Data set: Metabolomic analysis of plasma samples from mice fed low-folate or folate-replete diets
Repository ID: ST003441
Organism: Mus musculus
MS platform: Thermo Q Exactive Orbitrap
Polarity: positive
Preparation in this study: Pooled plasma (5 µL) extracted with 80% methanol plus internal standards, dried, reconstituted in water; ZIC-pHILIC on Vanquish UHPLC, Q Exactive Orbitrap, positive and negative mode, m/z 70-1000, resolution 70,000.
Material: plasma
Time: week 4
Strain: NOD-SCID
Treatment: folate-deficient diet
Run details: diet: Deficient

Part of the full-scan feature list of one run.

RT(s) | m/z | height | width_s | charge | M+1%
1078 | 612.837 | 8.9e5 | 13 | - | -
1078 | 749.800 | 7.7e5 | 12 | - | -
1078 | 884.792 | 7.5e5 | 14 | - | -
1078 | 179.065 | 6.7e5 | 20 | - | -
1078 | 771.781 | 4.9e5 | 10 | - | -
1078 | 822.739 | 4.7e5 | 9 | - | -
1078 | 727.820 | 4.6e5 | 14 | - | -
1078 | 187.126 | 4.4e5 | 523 | - | -
1078 | 970.748 | 3.5e5 | 9 | - | -
1078 | 455.864 | 3.2e5 | 14 | - | -
1078 | 327.008 | 2.2e5 | 306 | - | -
1078 | 509.348 | 2.1e5 | 8 | - | -
1078 | 208.944 | 2.1e5 | 8 | - | -
1079 | 656.801 | 8.2e5 | 15 | - | -
1079 | 497.855 | 7.3e5 | 13 | - | -
1079 | 528.855 | 6.3e5 | 14 | - | -
1079 | 128.970 | 5.3e5 | 10 | - | -
1079 | 234.927 | 4.7e5 | 20 | - | -
1079 | 959.755 | 4.5e5 | 17 | - | -
1079 | 509.849 | 3.8e5 | 17 | - | -
1079 | 817.719 | 3.5e5 | 17 | - | -
1079 | 751.773 | 3.3e5 | 14 | - | -
1079 | 234.823 | 2.9e5 | 14 | - | -
1079 | 102.974 | 2.2e5 | 15 | - | -
1079 | 358.918 | 2.1e5 | 9 | - | -
1079 | 739.313 | 1.7e5 | 6 | - | -
1080 | 729.791 | 6.5e5 | 15 | - | -
1080 | 360.878 | 3.2e5 | 15 | - | -
1080 | 426.868 | 3.1e5 | 17 | - | -
1080 | 778.828 | 3.1e5 | 17 | - | -
1080 | 235.011 | 2.1e5 | 8 | - | -
1080 | 275.028 | 1.8e5 | 9 | - | -
1081 | 813.774 | 3.9e5 | 16 | - | -
1081 | 359.896 | 2.2e5 | 12 | - | -
1081 | 413.265 | 1.7e5 | 9 | - | -
1081 | 150.027 | 1.6e5 | 273 | - | -
1083 | 286.928 | 1.7e5 | 10 | - | -
1083 | 203.223 | 1.6e5 | 29 | - | -
1084 | 128.994 | 6.3e5 | 9 | - | -
1084 | 194.115 | 4.4e5 | 35 | - | -
1084 | 128.938 | 3.2e5 | 16 | - | -
1084 | 166.098 | 1.4e5 | 120 | - | -
1084 | 74.060 | 1.2e5 | 121 | - | -
1084 | 213.036 | 1.0e5 | 10 | - | -
1085 | 140.972 | 2.2e5 | 19 | - | -
1086 | 166.975 | 8.9e5 | 29 | - | -
1086 | 128.991 | 7.5e5 | 17 | - | -
1086 | 149.117 | 5.2e5 | 454 | - | -
1086 | 121.966 | 1.5e5 | 115 | - | -
1087 | 256.059 | 2.5e5 | 30 | - | -
1088 | 329.005 | 1.8e5 | 308 | - | -
1089 | 230.140 | 2.3e5 | 118 | - | -
1089 | 180.964 | 1.8e5 | 34 | - | -
1091 | 470.865 | 3.5e5 | 13 | - | -
1091 | 576.829 | 1.8e5 | 11 | - | -
1092 | 642.800 | 1.8e5 | 9 | - | -
1092 | 408.890 | 1.6e5 | 9 | - | -
1093 | 364.900 | 6.2e5 | 13 | - | -
1093 | 430.872 | 4.8e5 | 13 | - | -
1093 | 536.837 | 2.6e5 | 12 | - | -
1093 | 257.936 | 1.4e5 | 13 | - | -
1093 | 492.873 | 9.6e4 | 8 | - | -
1093 | 514.855 | 8.7e4 | 9 | - | -
1094 | 192.965 | 5.6e5 | 13 | - | -
1094 | 228.007 | 3.5e5 | 14 | - | -
1094 | 218.944 | 2.2e5 | 11 | - | -
1094 | 418.856 | 1.0e5 | 8 | - | -
1094 | 323.907 | 9.0e4 | 11 | - | -
1095 | 152.972 | 3.4e5 | 15 | - | -
1097 | 308.934 | 1.6e5 | 11 | - | -
1097 | 348.927 | 1.6e5 | 10 | - | -
1097 | 334.874 | 1.3e5 | 10 | - | -
1097 | 330.876 | 1.1e5 | 6 | - | -
1097 | 454.891 | 9.9e4 | 8 | - | -
1098 | 356.856 | 6.5e5 | 14 | - | -
1098 | 184.920 | 6.1e5 | 18 | - | -
1098 | 242.963 | 2.8e5 | 10 | - | -
1098 | 502.813 | 2.1e5 | 10 | - | -
1098 | 111.979 | 1.9e5 | 14 | - | -
1098 | 568.784 | 1.8e5 | 10 | - | -
1098 | 414.898 | 1.3e5 | 10 | - | -
1098 | 268.902 | 1.1e5 | 13 | - | -
1098 | 252.890 | 9.3e4 | 10 | - | -
1098 | 440.838 | 8.7e4 | 11 | - | -
1099 | 396.848 | 4.7e5 | 16 | - | -
1099 | 462.820 | 2.9e5 | 13 | - | -
1099 | 138.919 | 1.5e5 | 30 | - | -
1099 | 674.747 | 8.1e4 | 12 | - | -
1100 | 97.006 | 1.5e5 | 12 | - | -
1100 | 584.759 | 1.1e5 | 12 | - | -
1100 | 292.882 | 1.1e5 | 19 | - | -
1101 | 266.866 | 8.3e5 | 16 | - | -
1101 | 412.822 | 2.7e5 | 36 | - | -
1101 | 130.952 | 1.3e5 | 13 | - | -
1101 | 518.787 | 1.2e5 | 22 | - | -
1101 | 273.910 | 9.0e4 | 13 | - | -
1101 | 456.812 | 7.9e4 | 5 | - | -
1103 | 372.830 | 4.2e5 | 36 | - | -
1103 | 478.794 | 2.1e5 | 33 | - | -
1103 | 268.864 | 1.6e5 | 14 | - | -
1103 | 600.732 | 1.1e5 | 7 | - | -
1103 | 80.954 | 1.1e5 | 20 | - | -
1103 | 350.848 | 7.8e4 | 8 | - | -
1104 | 200.894 | 5.2e5 | 17 | - | -
1104 | 224.913 | 2.9e5 | 18 | - | -
1104 | 218.103 | 1.4e5 | 39 | - | -
1104 | 229.120 | 1.2e5 | 20 | - | -
1104 | 127.953 | 1.2e5 | 16 | - | -
1104 | 534.761 | 1.0e5 | 13 | - | -
1105 | 306.858 | 7.6e5 | 34 | - | -
1105 | 428.796 | 2.0e5 | 30 | - | -
1105 | 245.979 | 1.7e5 | 22 | - | -
1105 | 430.794 | 9.1e4 | 24 | - | -
1105 | 202.892 | 8.8e4 | 16 | - | -
1105 | 284.876 | 8.0e4 | 12 | - | -
1105 | 512.740 | 7.8e4 | 16 | - | -
1106 | 282.839 | 8.2e5 | 19 | - | -
1106 | 322.832 | 5.5e5 | 25 | - | -
1106 | 388.803 | 3.6e5 | 25 | - | -
1106 | 216.868 | 3.1e5 | 16 | - | -
1106 | 143.927 | 1.8e5 | 11 | - | -
1106 | 284.837 | 1.8e5 | 19 | - | -
1106 | 308.856 | 1.3e5 | 27 | - | -
1106 | 240.886 | 1.2e5 | 18 | - | -
1106 | 616.705 | 9.6e4 | 22 | - | -
1106 | 332.162 | 8.2e4 | 36 | - | -
1107 | 96.928 | 4.2e5 | 14 | - | -
1107 | 338.806 | 3.4e5 | 17 | - | -
1107 | 494.768 | 2.1e5 | 30 | - | -
1107 | 300.811 | 1.4e5 | 16 | - | -
1107 | 324.830 | 1.3e5 | 23 | - | -
1107 | 526.716 | 1.2e5 | 19 | - | -
1107 | 390.801 | 9.9e4 | 23 | - | -
1107 | 429.240 | 9.6e4 | 42 | - | -
1107 | 260.857 | 9.3e4 | 7 | - | -
1107 | 374.828 | 8.8e4 | 31 | - | -
1107 | 173.057 | 8.8e4 | 17 | - | -
1109 | 198.923 | 4.9e5 | 21 | - | -
1109 | 298.813 | 4.5e5 | 16 | - | -
1109 | 340.804 | 1.0e5 | 18 | - | -
1109 | 460.744 | 9.9e4 | 16 | - | -
1109 | 180.872 | 9.5e4 | 12 | - | -
1110 | 404.777 | 2.7e5 | 21 | - | -
1110 | 510.742 | 1.7e5 | 22 | - | -
1110 | 420.751 | 1.5e5 | 16 | - | -
1111 | 444.770 | 1.8e5 | 23 | - | -
1111 | 210.089 | 1.3e5 | 27 | - | -
1111 | 354.780 | 1.3e5 | 16 | - | -
1111 | 314.787 | 1.1e5 | 13 | - | -
1111 | 232.040 | 1.0e5 | 31 | - | -
1111 | 288.007 | 8.6e4 | 23 | - | -
1112 | 252.049 | 6.9e5 | 53 | - | -
1116 | 251.054 | 6.5e5 | 58 | - | -
1116 | 406.775 | 8.7e4 | 16 | - | -
1117 | 550.735 | 7.9e4 | 25 | - | -
1124 | 421.173 | 2.5e5 | 54 | - | -
1127 | 126.055 | 9.1e4 | 106 | - | -
1128 | 422.176 | 7.9e4 | 44 | - | -
1129 | 250.892 | 4.9e5 | 28 | - | -
1137 | 383.217 | 2.5e5 | 85 | - | -
1137 | 673.229 | 1.7e5 | 92 | - | -
1139 | 149.060 | 8.9e4 | 106 | - | -
1139 | 217.107 | 8.6e4 | 106 | - | -
1139 | 209.069 | 8.3e4 | 79 | - | -
1139 | 290.087 | 8.1e4 | 91 | - | -
1140 | 234.918 | 3.6e5 | 67 | - | -
1140 | 235.913 | 1.3e5 | 91 | - | -
1140 | 233.915 | 1.2e5 | 88 | - | -
1141 | 189.113 | 7.8e4 | 104 | - | -
1143 | 181.939 | 8.3e4 | 40 | - | -
1146 | 172.133 | 6.7e5 | 109 | - | -
1149 | 390.877 | 8.1e4 | 66 | - | -
1150 | 73.065 | 9.9e5 | 118 | - | -
1150 | 212.016 | 9.8e4 | 15 | - | -
1150 | 212.081 | 9.7e4 | 40 | - | -
1151 | 173.117 | 1.0e5 | 100 | - | -
1152 | 90.091 | 3.2e5 | 296 | - | -
1152 | 202.180 | 2.0e5 | 120 | - | -
1154 | 268.893 | 8.0e4 | 68 | - | -
1155 | 365.207 | 1.4e5 | 85 | - | -
1155 | 164.930 | 9.2e4 | 63 | - | -
1157 | 241.155 | 1.3e5 | 82 | - | -
1160 | 212.033 | 1.5e5 | 66 | - | -
1160 | 212.175 | 1.1e5 | 15 | - | -
1160 | 226.937 | 7.7e4 | 58 | - | -
1164 | 202.922 | 1.5e5 | 61 | - | -
1164 | 139.018 | 8.1e4 | 19 | - | -
1166 | 186.944 | 1.5e5 | 63 | - | -
1166 | 171.138 | 7.7e4 | 106 | - | -
1169 | 175.119 | 3.6e5 | 79 | - | -
1171 | 156.077 | 2.3e5 | 79 | - | -
1171 | 400.244 | 1.5e5 | 80 | - | -
1171 | 212.081 | 1.0e5 | 43 | - | -
1172 | 166.975 | 9.6e4 | 68 | - | -
1172 | 125.107 | 8.6e4 | 103 | - | -
1172 | 296.051 | 8.0e4 | 66 | - | -
1173 | 212.012 | 1.1e5 | 55 | - | -
1173 | 853.239 | 8.4e4 | 9 | - | -
1177 | 165.088 | 7.7e4 | 69 | - | -
1179 | 212.106 | 2.9e5 | 78 | - | -
